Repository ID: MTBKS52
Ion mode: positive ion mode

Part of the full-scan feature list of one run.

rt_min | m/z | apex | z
0.72 | 296.936 | 8.9e1 | -
0.72 | 555.847 | 8.5e1 | -
0.73 | 114.986 | 1.8e2 | -
0.73 | 128.017 | 1.3e2 | -
0.73 | 414.882 | 1.2e2 | -
0.73 | 270.941 | 9.9e1 | -
0.76 | 320.859 | 9.8e2 | -
0.76 | 322.861 | 4.4e2 | -
0.77 | 526.746 | 3.4e2 | -
0.78 | 274.868 | 5.3e2 | -
0.78 | 542.720 | 3.8e2 | -
0.78 | 442.789 | 2.7e2 | -
0.78 | 190.909 | 1.8e2 | -
0.79 | 290.839 | 2.3e3 | -
0.79 | 206.877 | 1.4e3 | -
0.79 | 292.841 | 7.6e2 | -
0.79 | 208.880 | 4.5e2 | -
0.79 | 380.761 | 3.4e2 | -
0.79 | 632.638 | 2.3e2 | -
0.79 | 291.847 | 1.1e2 | -
0.79 | 374.802 | 8.8e1 | -
0.79 | 122.920 | 1.1e3 | -
0.79 | 124.921 | 2.0e2 | -
0.79 | 538.670 | 1.7e2 | -
0.79 | 448.744 | 1.6e2 | -
0.79 | 724.578 | 1.1e2 | -
0.79 | 534.699 | 1.0e2 | -
0.79 | 802.544 | 9.2e1 | -
0.79 | 366.785 | 8.5e1 | -
0.80 | 196.868 | 1.2e2 | -
0.82 | 175.114 | 4.3e2 | -
0.82 | 204.867 | 2.1e2 | -
0.83 | 185.028 | 9.9e2 | -
0.83 | 171.013 | 3.0e2 | -
0.83 | 296.062 | 1.0e2 | -
0.84 | 174.891 | 2.5e2 | -
0.84 | 446.750 | 2.1e2 | -
0.84 | 184.071 | 1.1e2 | -
0.85 | 130.042 | 5.9e2 | -
0.85 | 147.072 | 5.7e2 | -
0.85 | 258.104 | 2.6e2 | -
0.85 | 102.051 | 1.6e2 | -
0.86 | 215.013 | 2.6e2 | -
0.86 | 104.067 | 2.1e2 | -
0.87 | 219.022 | 2.3e2 | -
0.87 | 203.047 | 1.0e2 | -
0.89 | 455.107 | 4.6e2 | -
0.89 | 197.003 | 1.5e2 | -
0.90 | 138.048 | 4.5e2 | -
0.90 | 247.038 | 1.5e2 | -
0.91 | 490.169 | 4.0e2 | 1
0.91 | 489.182 | 1.9e2 | -
0.91 | 458.177 | 1.4e2 | -
0.92 | 335.056 | 4.1e2 | -
0.92 | 127.034 | 2.8e2 | -
0.92 | 276.113 | 1.7e2 | -
0.92 | 527.146 | 1.6e2 | -
0.92 | 163.057 | 1.3e2 | -
0.93 | 543.116 | 1.2e3 | 1
0.93 | 348.060 | 1.1e3 | 1
0.93 | 325.105 | 5.7e2 | -
0.93 | 116.067 | 2.7e2 | -
0.93 | 544.119 | 2.6e2 | 1
0.93 | 145.046 | 1.9e2 | -
0.93 | 503.199 | 1.7e2 | -
0.93 | 289.088 | 1.3e2 | -
0.93 | 649.174 | 1.1e2 | -
0.94 | 707.197 | 2.3e2 | 1
0.94 | 1407.399 | 1.5e2 | -
0.94 | 261.035 | 1.5e2 | -
0.94 | 476.148 | 1.3e2 | -
0.94 | 130.047 | 1.3e2 | -
0.94 | 1749.503 | 9.1e1 | -
0.95 | 381.052 | 3.5e3 | -
0.95 | 382.068 | 1.3e3 | -
0.95 | 383.068 | 1.0e3 | -
0.95 | 365.095 | 1.0e3 | 1
0.95 | 723.180 | 5.2e2 | 1
0.95 | 1065.296 | 2.1e2 | -
0.95 | 476.154 | 1.5e2 | -
0.95 | 643.152 | 1.0e2 | -
0.96 | 460.191 | 4.5e2 | -
0.96 | 1543.329 | 9.7e1 | 1
0.96 | 229.152 | 9.0e1 | -
0.96 | 134.042 | 8.4e1 | -
0.96 | 263.010 | 4.6e2 | -
0.96 | 118.082 | 2.4e2 | 1
0.96 | 859.106 | 1.8e2 | 1
0.97 | 277.028 | 1.7e2 | -
0.99 | 242.985 | 3.7e2 | -
0.99 | 516.996 | 2.1e2 | -
1.28 | 382.073 | 1.1e2 | -
1.32 | 118.082 | 2.2e2 | 1
1.33 | 364.059 | 1.4e2 | -
1.33 | 146.088 | 1.1e2 | -
1.42 | 133.030 | 1.0e2 | -
1.43 | 150.055 | 1.5e2 | -
1.50 | 242.986 | 2.0e2 | -
1.50 | 169.008 | 1.9e2 | 1
1.51 | 381.069 | 8.3e1 | -
1.51 | 437.965 | 2.1e2 | -
1.52 | 393.976 | 2.3e2 | -
1.52 | 129.015 | 2.2e2 | -
1.52 | 139.000 | 1.9e2 | 1
1.52 | 438.973 | 1.6e2 | -
1.54 | 337.084 | 2.5e2 | 2
1.54 | 673.165 | 8.7e1 | -
1.79 | 165.049 | 4.5e2 | -
1.80 | 123.040 | 4.2e2 | 1
1.81 | 643.157 | 6.1e2 | 1
1.81 | 322.076 | 5.8e2 | 2
1.81 | 514.113 | 1.6e2 | -
1.81 | 130.047 | 1.2e2 | -
1.83 | 332.128 | 2.5e2 | -
1.86 | 229.150 | 9.6e1 | -
1.88 | 613.146 | 8.5e2 | 1
1.88 | 182.074 | 6.2e2 | -
1.88 | 484.107 | 2.4e2 | 1
1.88 | 136.072 | 2.1e2 | 1
1.88 | 101.020 | 1.7e2 | -
1.88 | 355.070 | 1.4e2 | -
1.88 | 407.989 | 1.1e2 | 1
1.88 | 183.080 | 9.6e1 | -
1.89 | 308.078 | 1.9e2 | -
1.89 | 407.995 | 1.2e2 | 1
1.89 | 147.040 | 8.3e1 | -
1.89 | 307.071 | 5.3e2 | 2
1.89 | 241.149 | 8.6e1 | -
1.95 | 348.065 | 2.5e2 | -
1.95 | 462.248 | 9.3e1 | 1
1.96 | 132.095 | 4.9e2 | 1
1.98 | 268.088 | 1.4e3 | -
1.98 | 269.103 | 3.4e2 | 1
1.98 | 136.058 | 3.2e2 | -
2.05 | 132.093 | 5.7e2 | -
2.11 | 346.108 | 1.4e2 | -
2.11 | 334.158 | 1.3e2 | -
2.16 | 229.150 | 1.6e2 | -
2.27 | 160.074 | 1.0e2 | 1
2.27 | 203.136 | 9.6e1 | -
2.30 | 538.117 | 1.2e2 | 1
2.55 | 167.087 | 2.4e2 | -
2.55 | 120.072 | 7.2e2 | -
2.60 | 434.152 | 9.4e1 | 1
2.64 | 384.109 | 1.2e2 | -
2.65 | 404.142 | 1.0e2 | -
2.66 | 281.147 | 1.8e2 | -
2.71 | 220.111 | 5.5e2 | -
2.71 | 404.144 | 1.8e2 | -
2.71 | 308.088 | 1.4e2 | -
2.73 | 219.129 | 2.1e2 | -
2.75 | 158.959 | 8.8e1 | -
2.78 | 308.084 | 1.2e2 | -
2.78 | 259.039 | 9.4e1 | -
2.85 | 219.046 | 2.1e2 | -
2.85 | 233.146 | 9.3e1 | -
2.86 | 259.036 | 9.7e1 | -
2.93 | 474.163 | 8.0e2 | -
2.93 | 319.132 | 1.1e2 | -
3.04 | 298.092 | 1.1e2 | -
3.06 | 501.117 | 1.8e2 | -
3.09 | 231.167 | 8.4e1 | 1
3.10 | 235.140 | 2.2e2 | -
3.15 | 448.184 | 9.4e2 | 1
3.20 | 205.092 | 4.3e2 | 1
3.20 | 189.068 | 1.9e2 | -
3.21 | 593.190 | 1.5e2 | -
3.22 | 353.082 | 9.0e1 | -
3.23 | 307.164 | 2.2e2 | -
3.23 | 406.133 | 9.9e1 | -
3.23 | 249.068 | 8.8e1 | -
3.26 | 561.231 | 6.0e2 | 1
3.31 | 359.222 | 9.5e1 | -
3.35 | 265.149 | 1.2e2 | -
3.35 | 757.202 | 8.7e1 | 1
3.37 | 730.149 | 1.2e2 | -
3.48 | 693.069 | 8.5e1 | -
3.57 | 438.181 | 2.2e2 | -
3.59 | 436.167 | 1.2e2 | -
3.60 | 581.133 | 4.6e3 | 1
3.61 | 1161.267 | 1.4e2 | 1
3.61 | 580.127 | 1.1e2 | -
3.63 | 693.065 | 1.7e2 | 1
3.63 | 436.174 | 1.1e2 | -
3.64 | 438.182 | 2.2e2 | -
3.65 | 177.050 | 1.6e2 | -
3.67 | 449.101 | 1.5e2 | -
3.67 | 467.115 | 1.5e2 | -
3.70 | 158.959 | 8.7e1 | -
3.71 | 401.153 | 8.7e1 | 1
3.78 | 595.150 | 3.4e2 | 1
3.78 | 265.151 | 9.6e1 | -
3.79 | 595.156 | 3.8e2 | 1
3.81 | 580.129 | 1.4e2 | -
3.81 | 613.131 | 1.2e2 | 1
3.82 | 581.132 | 4.5e3 | 1
3.83 | 406.158 | 2.3e2 | 1
3.85 | 408.168 | 2.8e2 | 1
3.86 | 563.130 | 1.7e2 | -
3.86 | 1161.278 | 1.6e2 | 1
3.86 | 584.143 | 1.4e2 | -
3.86 | 603.117 | 1.0e2 | -
3.88 | 565.136 | 4.7e3 | 1
3.88 | 547.134 | 1.6e2 | 1
3.88 | 1145.274 | 1.2e2 | 1
3.91 | 723.077 | 2.7e2 | -
3.93 | 612.154 | 4.3e3 | 1
3.93 | 449.099 | 3.2e2 | 1
3.93 | 610.141 | 2.4e2 | -
3.93 | 1221.293 | 2.3e2 | 1
3.93 | 664.058 | 1.8e2 | -
3.93 | 1274.201 | 1.3e2 | 1
3.93 | 615.146 | 1.1e2 | -
3.93 | 633.124 | 9.7e1 | -
3.94 | 665.069 | 1.6e2 | -
3.94 | 609.134 | 1.2e2 | -
3.97 | 757.202 | 1.4e2 | -
4.01 | 595.154 | 3.8e2 | 1
4.02 | 337.047 | 8.6e1 | -
4.03 | 610.248 | 9.9e1 | -
4.04 | 652.796 | 1.4e2 | 2
4.06 | 433.111 | 8.6e1 | -
4.07 | 565.135 | 4.6e3 | 1
4.07 | 245.181 | 2.5e2 | -
4.08 | 547.128 | 1.4e2 | -
4.08 | 727.192 | 1.8e2 | -
4.08 | 1068.094 | 1.2e2 | 1
4.09 | 340.064 | 9.0e2 | -
4.09 | 730.034 | 2.0e2 | 1
4.09 | 437.982 | 1.3e2 | -
4.09 | 787.209 | 9.7e1 | -
4.09 | 434.008 | 8.8e1 | -
4.11 | 610.252 | 9.6e1 | -
4.13 | 449.088 | 2.7e3 | -
4.13 | 450.100 | 8.5e2 | -
4.13 | 448.093 | 1.4e2 | -
4.16 | 1129.285 | 1.3e2 | 1
4.17 | 565.121 | 6.0e3 | -
4.17 | 566.145 | 3.0e3 | 1
4.17 | 547.132 | 3.2e2 | 1
4.17 | 587.124 | 1.3e2 | -
4.17 | 618.056 | 8.6e1 | -
4.20 | 181.046 | 1.0e2 | -
4.26 | 237.185 | 1.1e2 | -
4.29 | 1242.211 | 2.1e2 | 1
4.29 | 596.710 | 1.9e2 | -
4.30 | 595.114 | 7.8e3 | -
4.30 | 596.154 | 5.6e3 | 1
4.30 | 433.102 | 6.5e2 | 1
4.30 | 648.064 | 2.2e2 | -
4.30 | 617.134 | 1.5e2 | -
4.30 | 1211.283 | 1.2e2 | -
4.30 | 1784.436 | 9.9e1 | -
4.30 | 649.074 | 1.6e2 | 1
4.35 | 480.210 | 1.1e3 | 1
4.35 | 481.213 | 3.1e2 | 1
4.39 | 179.066 | 1.3e2 | -
4.40 | 757.181 | 4.8e3 | 1
4.40 | 565.144 | 3.6e2 | 1
4.42 | 787.189 | 6.2e3 | 1
4.42 | 626.166 | 4.6e3 | 1
4.42 | 463.114 | 2.4e2 | -
4.42 | 647.143 | 1.4e2 | 1
4.42 | 1411.344 | 1.3e2 | 1
4.43 | 482.226 | 6.3e2 | -
4.43 | 483.235 | 1.9e2 | -
4.43 | 626.951 | 1.4e2 | -
4.43 | 819.181 | 1.0e2 | 1
4.43 | 1302.228 | 1.0e2 | 1
4.44 | 679.079 | 1.4e2 | -
4.46 | 480.211 | 9.2e2 | 1
4.51 | 483.230 | 1.4e2 | -
4.52 | 536.219 | 1.0e2 | -
4.52 | 801.205 | 9.0e1 | 1
4.53 | 683.131 | 1.4e3 | 1
4.53 | 653.123 | 1.8e2 | 1
4.56 | 279.167 | 1.4e2 | -
4.57 | 433.104 | 8.4e2 | 1
4.58 | 757.194 | 1.3e2 | -
4.63 | 347.161 | 1.9e2 | -
4.65 | 543.179 | 1.1e2 | 1
4.66 | 503.179 | 9.5e2 | 1
4.66 | 311.121 | 2.9e2 | -
4.66 | 341.133 | 2.1e2 | -
4.66 | 323.122 | 2.0e2 | 1
4.66 | 538.221 | 1.7e2 | 1
4.66 | 520.183 | 1.3e2 | 1
4.66 | 669.165 | 1.1e2 | -
4.67 | 757.183 | 3.5e2 | 1
4.67 | 593.140 | 1.1e2 | -
4.68 | 787.190 | 2.3e2 | 1
4.68 | 609.169 | 8.9e1 | 1
4.69 | 147.039 | 3.1e2 | -
4.69 | 331.148 | 1.4e2 | 1
4.72 | 463.111 | 8.8e2 | 1
4.74 | 449.099 | 2.2e2 | -
4.75 | 339.068 | 1.7e2 | -
4.81 | 577.150 | 9.3e1 | -
4.83 | 207.061 | 1.0e2 | -
4.85 | 147.040 | 1.4e2 | -
4.85 | 805.198 | 9.6e1 | -
4.85 | 802.212 | 4.5e3 | 1
4.86 | 741.187 | 5.1e3 | 1
4.86 | 177.048 | 1.1e2 | -
4.87 | 331.072 | 8.6e2 | 1
4.87 | 493.122 | 8.5e2 | 1
4.88 | 1541.389 | 1.3e2 | -
4.89 | 771.167 | 1.1e4 | -
4.89 | 772.197 | 6.3e3 | 1
4.89 | 825.112 | 1.4e2 | -
4.89 | 1594.314 | 8.4e1 | 1
4.90 | 793.179 | 1.4e2 | -
4.90 | 824.114 | 1.2e2 | -
4.91 | 385.119 | 8.8e1 | -
4.92 | 655.175 | 5.3e2 | 1
4.92 | 509.120 | 8.6e1 | -
4.93 | 347.072 | 1.2e2 | -
4.95 | 207.063 | 1.2e2 | -
4.96 | 515.144 | 1.4e2 | -
4.96 | 595.152 | 8.7e1 | -
4.98 | 158.959 | 1.0e2 | 1
5.02 | 594.257 | 1.1e2 | -
5.04 | 639.178 | 1.6e3 | 1
5.04 | 569.304 | 9.0e1 | -
5.07 | 589.178 | 1.4e2 | -
5.07 | 609.166 | 1.3e2 | -
5.10 | 577.143 | 6.1e2 | 1
5.11 | 577.140 | 5.7e2 | 1
5.12 | 447.174 | 1.2e2 | -
5.12 | 625.162 | 3.2e2 | 1
5.13 | 741.186 | 7.4e2 | 1
5.16 | 802.210 | 1.1e2 | -
5.17 | 771.197 | 8.4e2 | 1
5.24 | 353.080 | 3.3e2 | -
5.26 | 859.173 | 7.8e2 | 1
5.28 | 829.159 | 1.1e2 | -
5.29 | 331.071 | 9.6e1 | -
5.30 | 493.108 | 4.2e3 | -
5.30 | 494.119 | 1.7e3 | -
5.30 | 985.240 | 1.2e3 | 1
5.30 | 495.131 | 4.7e2 | -
5.30 | 492.118 | 1.2e2 | -
5.30 | 331.077 | 1.0e2 | -
5.31 | 1038.157 | 1.1e2 | 1
5.31 | 522.237 | 8.8e1 | -
5.32 | 463.113 | 2.9e2 | 1
5.33 | 214.173 | 2.3e2 | -
5.35 | 393.183 | 1.1e2 | -
5.36 | 191.138 | 8.7e1 | -
5.41 | 158.958 | 1.2e2 | -
5.46 | 659.181 | 9.7e1 | -
5.50 | 831.214 | 5.6e2 | 1
5.52 | 493.122 | 4.4e2 | 1
5.52 | 745.185 | 1.7e2 | -
5.53 | 719.201 | 5.2e2 | 1
5.53 | 493.126 | 4.7e2 | 1
5.54 | 689.191 | 9.8e2 | 1
5.54 | 515.142 | 1.7e2 | 1
5.54 | 754.236 | 1.0e2 | -
5.57 | 801.200 | 9.1e1 | -
5.64 | 659.180 | 1.4e2 | 1
5.65 | 719.208 | 1.5e2 | -
5.65 | 599.292 | 1.1e2 | -
5.67 | 771.223 | 9.2e1 | -
5.68 | 801.205 | 5.1e2 | 1
5.69 | 567.156 | 9.0e1 | -
5.72 | 689.191 | 9.9e2 | 1
5.72 | 579.122 | 4.5e2 | 1
5.75 | 771.198 | 1.2e2 | 1
5.78 | 411.028 | 4.2e2 | 1
5.78 | 213.143 | 1.1e2 | -
5.83 | 557.157 | 1.1e2 | 1
5.90 | 775.193 | 1.6e2 | 1
6.05 | 775.190 | 2.5e2 | 1
6.13 | 689.195 | 1.3e2 | 1
6.31 | 430.118 | 1.1e2 | -
6.39 | 761.211 | 8.5e2 | 1
6.39 | 557.152 | 3.9e2 | 1
6.39 | 801.204 | 2.4e2 | 1
6.39 | 796.249 | 2.1e2 | 1
6.98 | 599.292 | 8.5e1 | -
7.05 | 331.073 | 3.3e2 | 1
7.09 | 527.143 | 2.3e2 | 1
7.14 | 351.206 | 4.3e2 | 1
7.14 | 293.205 | 2.7e2 | 1
7.14 | 710.352 | 1.9e2 | 1
7.14 | 364.127 | 1.7e2 | -
7.14 | 195.133 | 1.2e2 | -
7.14 | 276.201 | 1.0e2 | -
7.15 | 275.194 | 4.5e2 | -
7.55 | 714.384 | 2.6e2 | 1
7.55 | 717.390 | 8.9e1 | 1
7.56 | 353.221 | 5.6e2 | -
7.56 | 277.210 | 2.2e2 | 1
7.56 | 195.133 | 2.2e2 | 1
7.56 | 307.082 | 9.9e1 | -
7.56 | 385.159 | 8.6e1 | -
7.57 | 366.142 | 8.6e1 | -
7.65 | 598.304 | 2.1e2 | -
7.65 | 197.149 | 1.6e2 | -
